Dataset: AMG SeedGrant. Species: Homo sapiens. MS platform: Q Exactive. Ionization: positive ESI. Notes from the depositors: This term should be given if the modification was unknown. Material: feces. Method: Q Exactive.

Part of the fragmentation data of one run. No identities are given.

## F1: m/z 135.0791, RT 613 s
94.0530 100
93.0451 91
135.0790 89
84.0324 5

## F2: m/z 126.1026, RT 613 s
126.1026 100
109.0763 48
85.0765 35
86.0843 20
82.0657 9
84.0812 8
84.0561 5
99.0920 5
83.0610 4
97.0764 3

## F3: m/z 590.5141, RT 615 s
279.2315 100
573.4869 69
293.2470 47
95.0859 41
81.0705 30
109.1014 19
137.1324 19
123.1168 16
261.2209 14
243.2105 11

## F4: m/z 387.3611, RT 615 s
369.3511 100
387.3611 41
135.1168 26
147.1166 19
161.1322 19
95.0859 18
243.2089 15
109.1012 12
189.1633 11
175.1478 10

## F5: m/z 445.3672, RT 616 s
445.3666 100
139.0752 68
417.3727 36
307.2989 35
83.0862 35
427.3576 35
193.0860 29
97.1014 27
289.2880 26
111.1172 26

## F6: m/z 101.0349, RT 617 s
101.0349 100
84.0813 61
84.0686 15
86.0844 7
83.0608 2
83.0245 2
84.0448 1

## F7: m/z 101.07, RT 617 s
101.0712 100
84.0812 78
84.0686 16
86.0843 10
84.0449 4
83.0245 4
83.0610 2
85.0528 2

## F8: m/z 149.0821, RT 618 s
149.0820 100
108.0685 99
122.0714 55
108.0571 16
107.0604 14
140.0819 14
85.0402 9
81.0452 8
121.0283 8
109.0763 3

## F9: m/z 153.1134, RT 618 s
112.0872 100
153.1133 48
136.0868 32
111.0918 23
111.0797 16
95.0607 15
110.0715 11
85.0766 7
109.0764 2
126.1027 2

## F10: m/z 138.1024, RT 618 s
138.1024 100
97.0764 30
121.0762 27
95.0608 10
111.0919 6
80.0500 6
83.0610 5
96.0559 5
94.0655 4
97.0401 4

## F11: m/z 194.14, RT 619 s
194.1396 100
177.1132 79
136.0867 64
153.1131 46
112.0872 46
111.0919 34
110.0717 23
151.0967 19
85.0764 17
152.1181 15

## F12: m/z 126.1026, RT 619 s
126.1026 100
109.0763 46
85.0765 44
86.0843 21
82.0656 9
84.0813 8
99.0920 6
83.0608 5
84.0561 4
97.0762 2

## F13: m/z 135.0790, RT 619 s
94.0530 100
93.0452 98
135.0790 96
84.0323 8
95.0608 3
108.0683 3
83.0246 3

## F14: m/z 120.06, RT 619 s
93.0452 100
79.0297 62
80.0373 8

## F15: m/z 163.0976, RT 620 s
163.0976 100
123.0792 82
122.0714 68
82.0531 64
81.0453 51
136.0868 28
140.0816 13
95.0608 9
146.0712 5
121.0761 4

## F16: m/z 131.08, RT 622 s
88.0047 100
97.0099 80
115.9643 31
85.0765 16
116.9721 7
107.9505 7
87.0045 7
89.9405 6
106.0152 5
113.9639 4

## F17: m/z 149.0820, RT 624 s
108.0685 100
149.0820 85
122.0714 35
108.0572 13
107.0607 12
140.0819 12
85.0402 10
81.0455 8
121.0286 7
109.0764 4

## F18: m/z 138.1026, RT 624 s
138.1025 100
97.0764 30
121.0762 27
95.0608 10
111.0919 7
80.0500 6
83.0609 6
96.0560 5
94.0656 4
97.0400 4

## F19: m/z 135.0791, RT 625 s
94.0530 100
93.0452 93
135.0790 89
84.0323 7
95.0608 4
108.0684 3
83.0244 3
120.0560 2

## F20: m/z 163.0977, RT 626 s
123.0792 100
163.0977 97
82.0531 77
122.0715 69
81.0453 53
136.0869 24
140.0817 14
95.0608 10
146.0711 6
121.0763 4

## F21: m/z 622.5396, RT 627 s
587.5025 100
573.4871 59
605.5131 51
405.3720 30
95.0861 29
293.2478 22
505.4247 20
109.1016 19
81.0706 19
491.4084 10

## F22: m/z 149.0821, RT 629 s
108.0685 100
149.0821 96
122.0714 41
108.0570 18
140.0818 15
107.0609 10
121.0283 7
85.0403 6
81.0452 6
132.0560 4

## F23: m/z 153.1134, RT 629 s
112.0871 100
153.1132 51
136.0868 33
111.0918 23
95.0608 16
111.0797 12
110.0716 10
85.0765 8
109.0762 4

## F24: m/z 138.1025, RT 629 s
138.1025 100
97.0764 25
121.0762 23
95.0608 8
97.0401 6
111.0920 5
80.0500 5
96.0561 5
83.0610 4
94.0655 4

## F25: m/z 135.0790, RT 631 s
94.0530 100
93.0452 99
135.0790 95
84.0323 8
95.0608 4
108.0559 3
108.0690 2

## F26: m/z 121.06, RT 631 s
121.0637 100
81.0453 96
106.0403 7
80.0375 6
80.0502 3
94.0657 3
94.0531 2
79.0296 2

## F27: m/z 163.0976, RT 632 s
163.0976 100
123.0792 80
122.0714 67
82.0531 63
81.0453 47
136.0869 28
95.0608 12
140.0818 10
146.0712 7
121.0763 5

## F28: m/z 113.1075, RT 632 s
96.0811 100
113.1074 64
83.0609 31
95.0608 4
90.0011 4
81.0577 4
82.0656 3
79.0548 3
85.0765 3
86.0606 3

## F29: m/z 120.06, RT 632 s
93.0452 100
79.0296 77
80.0373 9

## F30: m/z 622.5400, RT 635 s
587.5020 100
573.4874 65
605.5135 33
505.4258 29
187.1319 22
555.4717 20
173.1167 20
491.4075 20
419.3884 19
293.2473 18
